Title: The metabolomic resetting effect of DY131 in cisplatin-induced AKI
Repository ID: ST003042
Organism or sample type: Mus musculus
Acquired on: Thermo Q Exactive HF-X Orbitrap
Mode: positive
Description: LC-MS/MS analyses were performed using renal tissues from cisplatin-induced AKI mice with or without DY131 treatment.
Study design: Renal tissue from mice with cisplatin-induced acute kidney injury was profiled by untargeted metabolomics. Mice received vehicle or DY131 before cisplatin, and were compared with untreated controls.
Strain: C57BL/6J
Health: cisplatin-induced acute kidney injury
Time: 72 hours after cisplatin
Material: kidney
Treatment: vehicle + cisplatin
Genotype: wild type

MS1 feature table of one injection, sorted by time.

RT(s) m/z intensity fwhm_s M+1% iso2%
530 153.1 9.0e4 167 - -
530 225.2 8.7e4 13 - -
530 279.7 7.4e4 8 - -
530 236.1 5.5e4 12 - -
530 91.1 2.7e4 84 - -
530 266.1 2.1e4 15 - -
530 198.1 2.0e4 32 - -
530 537.1 1.3e4 8 - -
531 328.7 3.3e4 4 - -
531 278.1 2.2e4 55 - -
531 329.2 1.5e4 13 - -
532 203.1 4.5e4 4 - -
532 828.3 3.2e4 3 - -
532 380.9 1.3e4 39 - -
532 338.1 1.1e4 12 - -
532 327.1 8.9e3 7 - -
533 191.1 1.8e5 10 - -
534 104.1 1.8e5 64 - -
534 161.1 7.4e4 5 - -
534 289.3 3.9e4 11 - -
534 244.2 1.7e4 20 - -
535 165.0 1.6e5 9 - -
535 301.2 7.6e4 4 - -
535 209.2 7.0e4 16 - -
535 320.2 4.9e4 22 - -
535 155.1 3.1e4 10 - -
535 179.1 2.2e4 15 - -
535 195.1 2.2e4 13 - -
535 268.1 1.7e4 26 - -
535 82.1 1.4e4 19 - -
536 308.2 2.9e4 96 - -
536 325.2 2.6e4 8 - -
536 210.2 1.8e4 11 - -
536 279.2 1.6e4 26 - -
537 225.2 9.3e4 9 - -
537 157.1 8.7e4 62 - -
537 159.1 4.1e4 12 - -
537 203.1 3.5e4 6 - -
537 129.1 9.3e4 17 - -
537 976.3 6.4e4 6 - -
537 278.9 2.4e4 11 - -
537 263.0 1.2e4 9 - -
538 878.7 6.4e4 6 - -
538 975.9 6.1e4 4 - -
538 254.1 1.5e4 22 - -
539 110.1 2.9e5 64 - -
539 240.1 9.4e4 5 - -
539 106.1 7.5e4 128 - -
539 976.2 7.0e4 4 - -
539 236.1 6.1e4 9 - -
539 209.1 5.9e4 5 - -
539 878.9 5.1e4 5 - -
539 891.5 4.7e4 4 - -
539 891.8 3.1e4 8 - -
539 356.2 2.4e4 26 - -
539 312.2 1.7e4 26 - -
540 239.1 6.5e4 93 - -
540 242.2 2.5e4 40 - -
540 214.1 2.0e4 16 - -
540 292.1 1.7e4 23 - -
541 218.1 8.8e4 4 - -
541 364.2 3.4e4 5 - -
541 213.1 2.4e4 50 - -
541 178.1 1.7e4 18 - -
542 177.1 2.6e4 25 - -
542 340.0 1.8e4 46 - -
543 225.2 9.2e4 6 - -
543 209.1 7.4e4 7 - -
543 325.2 2.3e4 8 - -
543 434.7 2.1e4 7 - -
544 222.1 1.3e5 62 - -
544 195.1 2.3e4 9 - -
544 270.1 1.5e4 92 - -
544 201.0 1.4e4 39 - -
545 269.1 2.4e4 35 - -
545 291.1 1.2e4 14 - -
546 144.1 1.5e5 6 - -
546 200.1 5.1e4 90 - -
546 491.8 3.4e4 4 - -
546 359.2 1.9e4 27 - -
546 254.1 1.8e4 20 - -
546 229.1 9.8e3 11 - -
548 188.2 2.4e5 42 - -
548 237.2 8.1e4 44 - -
548 236.1 7.7e4 14 - -
548 193.1 6.9e4 6 - -
548 74.1 5.2e4 31 - -
548 108.1 5.2e4 131 - -
548 289.2 4.0e4 9 - -
548 256.3 2.9e4 7 - -
548 107.1 2.0e4 26 - -
548 294.2 1.7e4 46 - -
548 282.2 1.1e4 11 - -
548 537.2 9.3e3 9 - -
548 315.1 9.0e3 8 - -
549 165.0 1.8e5 9 - -
549 172.1 4.0e4 129 - -
549 117.1 3.2e4 20 - -
549 163.1 2.9e4 97 - -
549 211.1 2.6e4 87 - -
549 276.0 1.5e4 11 - -
549 193.6 1.4e4 5 - -
549 338.2 1.2e4 11 - -
550 214.6 8.2e4 5 - -
550 373.9 1.3e4 15 - -
550 345.1 1.0e4 6 - -
550 220.1 9.9e3 13 - -
551 209.1 6.8e4 5 - -
551 408.2 2.5e4 48 - -
551 309.2 2.1e4 95 - -
551 186.6 1.7e4 6 - -
551 105.1 1.7e4 25 - -
552 225.2 9.7e4 8 - -
552 186.1 7.8e4 7 - -
552 103.1 1.7e4 15 - -
552 297.9 1.6e4 14 - -
552 427.1 1.0e4 5 - -
553 179.1 1.7e5 5 - -
553 199.1 1.2e5 7 - -
553 152.1 9.3e4 102 - -
553 179.6 2.3e4 7 - -
553 199.6 2.2e4 7 - -
553 196.0 1.3e4 20 - -
553 433.3 8.1e3 7 - -
554 84.1 8.9e4 35 - -
554 202.1 2.7e4 72 - -
554 307.2 1.2e4 36 - -
554 241.2 1.0e4 8 - -
555 243.2 6.9e4 6 - -
555 162.1 6.0e4 66 - -
555 292.2 1.8e4 17 - -
555 264.2 9.4e3 16 - -
555 240.1 6.9e3 13 - -
556 300.9 1.7e4 57 - -
558 369.2 3.3e5 7 21 -
558 225.2 8.4e4 6 - -
558 209.2 7.5e4 9 - -
558 159.1 4.3e4 68 - -
558 210.2 2.1e4 25 - -
558 185.6 1.7e4 4 - -
559 151.6 2.6e5 7 - -
559 80.0 3.9e4 74 - -
559 298.2 3.2e4 12 - -
559 232.2 9.3e3 8 - -
559 319.0 8.6e3 9 - -
560 435.2 9.1e3 6 - -
561 325.2 2.5e4 8 - -
561 433.3 1.1e4 26 - -
561 279.1 1.1e4 10 - -
561 305.1 8.4e3 28 - -
562 180.1 3.3e4 106 - -
562 213.6 2.0e4 7 - -
563 237.2 6.9e4 16 - -
563 381.2 6.4e3 12 - -
564 201.1 8.8e3 44 - -
565 236.1 6.9e4 17 - -
565 177.1 2.7e4 12 - -
565 323.2 2.4e4 73 - -
565 210.2 2.0e4 12 - -
565 360.1 1.4e4 63 - -
566 225.2 8.8e4 14 - -
566 337.1 6.1e4 107 19 -
567 325.2 3.3e4 4 - -
567 195.1 2.5e4 14 - -
567 229.1 1.1e4 44 - -
567 279.1 1.0e4 4 - -
568 121.1 1.2e4 14 - -
568 82.1 8.1e3 4 - -
568 537.2 7.5e3 6 - -
569 254.1 2.1e4 47 30 -
569 72.1 1.7e4 36 - -
571 241.1 3.1e4 3 - -
571 420.3 9.2e3 19 - -
572 310.2 8.8e4 91 - -
572 285.1 1.5e4 18 - -
572 297.2 7.6e3 10 - -
573 430.2 2.9e4 54 - -
573 325.2 2.6e4 6 - -
574 209.2 8.8e4 21 - -
574 237.2 8.0e4 5 - -
574 206.7 7.4e4 12 - -
574 81.1 8.7e3 23 - -
574 218.1 6.7e3 8 - -
574 206.2 3.6e5 11 - -
574 192.1 7.1e3 58 - -
575 256.3 3.0e4 27 - -
575 267.1 1.1e4 36 - -
575 76.1 1.1e4 22 - -
575 82.1 8.8e3 14 - -
576 220.1 9.1e3 35 - -
577 248.1 8.7e3 44 - -
577 457.2 7.5e3 22 - -
578 175.1 1.8e5 24 - -
578 326.2 3.8e4 92 - -
578 311.2 2.0e4 63 - -
578 292.2 1.9e4 5 - -
578 446.1 9.4e3 37 - -
579 237.2 7.2e4 6 - -
579 325.2 2.6e4 7 - -
579 282.2 1.1e4 26 - -
